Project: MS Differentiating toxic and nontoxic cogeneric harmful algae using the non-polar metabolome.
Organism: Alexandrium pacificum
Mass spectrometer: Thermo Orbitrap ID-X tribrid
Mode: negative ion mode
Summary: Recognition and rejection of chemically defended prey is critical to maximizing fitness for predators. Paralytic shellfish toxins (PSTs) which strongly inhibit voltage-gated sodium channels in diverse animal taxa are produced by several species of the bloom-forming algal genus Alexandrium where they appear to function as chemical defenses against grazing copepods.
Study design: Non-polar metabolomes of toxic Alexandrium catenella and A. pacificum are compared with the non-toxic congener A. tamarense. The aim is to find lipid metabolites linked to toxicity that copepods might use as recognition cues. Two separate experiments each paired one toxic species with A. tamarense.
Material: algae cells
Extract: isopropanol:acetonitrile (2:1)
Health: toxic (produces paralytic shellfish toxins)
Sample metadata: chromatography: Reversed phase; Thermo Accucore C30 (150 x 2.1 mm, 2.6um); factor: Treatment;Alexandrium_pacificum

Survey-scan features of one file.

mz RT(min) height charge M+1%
379.212 1.17 3.1e5 - -
568.320 1.17 3.0e5 - -
539.324 1.18 1.6e6 1 34
627.375 1.18 1.0e6 1 44
241.181 1.18 6.7e5 - -
598.367 1.18 4.9e5 - -
737.412 1.18 3.7e5 - -
547.269 1.18 3.2e5 - -
711.396 1.19 6.5e5 - -
283.138 1.19 5.4e5 - -
621.364 1.19 2.9e5 - -
585.364 1.20 1.3e6 - -
309.207 1.20 9.1e5 - -
272.195 1.20 4.9e5 - -
301.239 1.20 4.4e5 - -
435.276 1.21 6.1e5 - -
405.241 1.21 4.0e5 - -
489.263 1.21 4.0e5 - -
717.407 1.21 3.8e5 - -
644.373 1.21 3.2e5 - -
445.237 1.21 2.5e5 - -
423.275 1.22 1.5e6 - -
437.291 1.22 1.3e6 - -
298.211 1.22 1.1e6 - -
286.211 1.22 1.0e6 - -
653.391 1.22 6.3e5 - -
379.249 1.22 5.9e5 - -
256.200 1.22 5.6e5 - -
659.401 1.22 4.5e5 - -
459.333 1.22 3.6e5 - -
426.294 1.22 1.0e6 - -
773.433 1.22 3.0e5 - -
630.357 1.22 2.8e5 - -
757.438 1.23 3.8e5 - -
257.213 1.24 4.4e5 - -
639.393 1.24 3.7e5 - -
285.171 1.24 3.5e5 - -
496.337 1.24 3.5e5 - -
691.446 1.24 2.6e5 - -
553.340 1.25 1.4e6 - -
579.353 1.25 5.9e5 - -
665.409 1.25 3.5e5 - -
565.301 1.25 3.1e5 - -
541.340 1.26 1.5e6 1 33
387.275 1.26 1.2e6 - -
510.316 1.26 4.8e5 - -
295.228 1.26 4.8e5 - -
795.473 1.26 4.6e5 - -
393.195 1.26 3.9e5 - -
607.349 1.26 3.2e5 - -
785.433 1.26 3.0e5 - -
208.098 1.27 1.2e6 - -
719.350 1.27 6.3e5 1 40
1166.654 1.27 3.9e5 - -
739.391 1.27 3.2e5 - -
372.283 1.27 3.1e5 - -
781.457 1.27 2.9e5 - -
523.329 1.28 8.6e5 - -
711.451 1.28 5.7e5 - -
315.245 1.28 3.6e5 - -
731.386 1.28 2.3e5 - -
653.409 1.29 6.5e5 1 41
294.143 1.29 5.7e5 - -
723.396 1.29 2.7e5 - -
309.153 1.30 7.4e5 - -
375.194 1.30 5.0e5 - -
765.462 1.30 4.9e5 - -
1165.651 1.30 4.5e5 - -
342.273 1.30 4.0e5 - -
665.429 1.30 3.3e5 - -
517.303 1.30 3.2e5 - -
315.254 1.31 6.3e5 - -
500.332 1.31 6.2e5 - -
556.357 1.31 5.7e5 - -
739.446 1.31 5.6e5 - -
635.419 1.31 5.3e5 - -
725.448 1.31 4.5e5 - -
640.378 1.31 4.3e5 - -
438.295 1.31 4.2e5 - -
289.181 1.31 3.9e5 - -
562.956 1.31 3.4e5 - -
461.232 1.31 3.0e5 - -
215.165 1.32 9.5e5 - -
501.344 1.32 8.4e5 1 28
414.294 1.32 8.2e5 - -
611.398 1.32 5.3e5 - -
417.241 1.32 3.5e5 - -
751.446 1.32 3.1e5 - -
735.451 1.32 2.9e5 - -
667.425 1.33 1.2e6 1 39
554.341 1.33 4.9e5 - -
709.436 1.33 4.5e5 - -
679.425 1.33 5.9e5 - -
535.329 1.33 4.1e5 - -
452.310 1.33 3.4e5 - -
725.431 1.33 3.3e5 - -
714.415 1.33 3.3e5 - -
797.488 1.33 3.2e5 - -
614.399 1.33 3.2e5 - -
603.375 1.33 3.0e5 - -
269.213 1.34 1.2e6 - -
625.414 1.34 8.3e5 1 48
723.451 1.34 7.4e5 - -
697.435 1.34 6.0e5 1 55
174.827 1.34 5.3e5 - -
693.441 1.34 4.7e5 - -
472.337 1.34 4.1e5 - -
741.407 1.34 3.8e5 - -
524.332 1.34 3.6e5 - -
459.333 1.34 3.6e5 - -
743.423 1.34 3.0e5 - -
621.364 1.34 2.5e5 - -
753.407 1.34 2.5e5 - -
670.425 1.34 2.5e5 - -
174.829 1.35 1.2e6 - -
456.305 1.35 1.0e6 - -
753.462 1.35 5.7e5 1 48
695.420 1.35 4.7e5 - -
767.459 1.35 3.1e5 - -
867.530 1.35 2.8e5 - -
172.832 1.36 1.2e6 - -
512.332 1.36 7.6e5 - -
176.826 1.36 4.3e5 - -
445.317 1.36 3.0e5 - -
599.380 1.37 9.5e5 - -
555.281 1.37 9.4e5 - -
709.417 1.37 5.7e5 - -
753.443 1.37 3.5e5 - -
731.421 1.37 3.1e5 - -
372.247 1.37 2.6e5 - -
477.263 1.38 2.9e5 - -
329.270 1.39 1.3e6 - -
271.228 1.39 6.7e5 - -
482.321 1.39 6.0e5 - -
521.313 1.39 3.9e5 - -
507.334 1.39 3.6e5 - -
486.353 1.39 3.6e5 - -
347.199 1.39 3.1e5 - -
613.432 1.39 3.0e5 - -
579.317 1.39 2.9e5 - -
654.394 1.39 2.7e5 - -
616.378 1.39 2.4e5 - -
337.238 1.40 1.6e6 - -
401.291 1.40 1.3e6 1 27
393.265 1.40 4.3e5 - -
682.444 1.40 3.0e5 - -
278.148 1.40 2.8e5 - -
307.159 1.40 2.3e5 - -
626.399 1.41 2.9e5 - -
737.412 1.41 2.2e5 - -
495.334 1.42 1.8e6 - -
481.318 1.42 1.7e6 - -
555.353 1.42 1.5e6 - -
597.364 1.42 1.1e6 - -
463.271 1.42 8.9e5 - -
623.380 1.42 7.9e5 - -
415.307 1.42 7.0e5 - -
757.438 1.42 4.9e5 - -
293.213 1.42 3.9e5 - -
665.390 1.42 3.9e5 - -
249.150 1.42 3.4e5 - -
544.359 1.42 3.3e5 - -
610.367 1.42 3.3e5 - -
461.268 1.42 3.0e5 - -
414.258 1.42 2.8e5 - -
640.415 1.42 2.8e5 - -
475.284 1.42 2.8e5 - -
556.284 1.42 2.4e5 - -
785.433 1.42 2.3e5 - -
567.353 1.43 1.3e6 - -
451.307 1.43 9.3e5 1 41
641.390 1.43 9.0e5 1 44
338.242 1.43 4.4e5 - -
739.428 1.43 4.4e5 - -
505.258 1.43 3.3e5 - -
761.488 1.43 2.7e5 - -
277.145 1.44 1.6e6 - -
665.446 1.44 5.6e5 - -
559.385 1.44 3.0e5 - -
396.284 1.44 7.8e5 - -
612.383 1.44 4.2e5 - -
173.831 1.44 2.9e5 - -
596.352 1.44 2.6e5 - -
291.197 1.45 9.7e5 - -
538.348 1.45 3.9e5 - -
781.474 1.45 3.1e5 - -
709.435 1.45 2.9e5 - -
229.181 1.46 1.1e6 - -
557.296 1.46 8.9e5 1 37
745.436 1.47 6.7e5 - -
521.313 1.47 3.6e5 - -
415.318 1.47 2.9e5 - -
751.482 1.48 1.1e6 1 55
470.321 1.48 7.5e5 - -
707.456 1.48 7.3e5 - -
526.348 1.48 6.1e5 - -
839.535 1.48 5.0e5 - -
835.504 1.48 4.6e5 - -
633.350 1.48 4.6e5 - -
865.514 1.48 3.8e5 - -
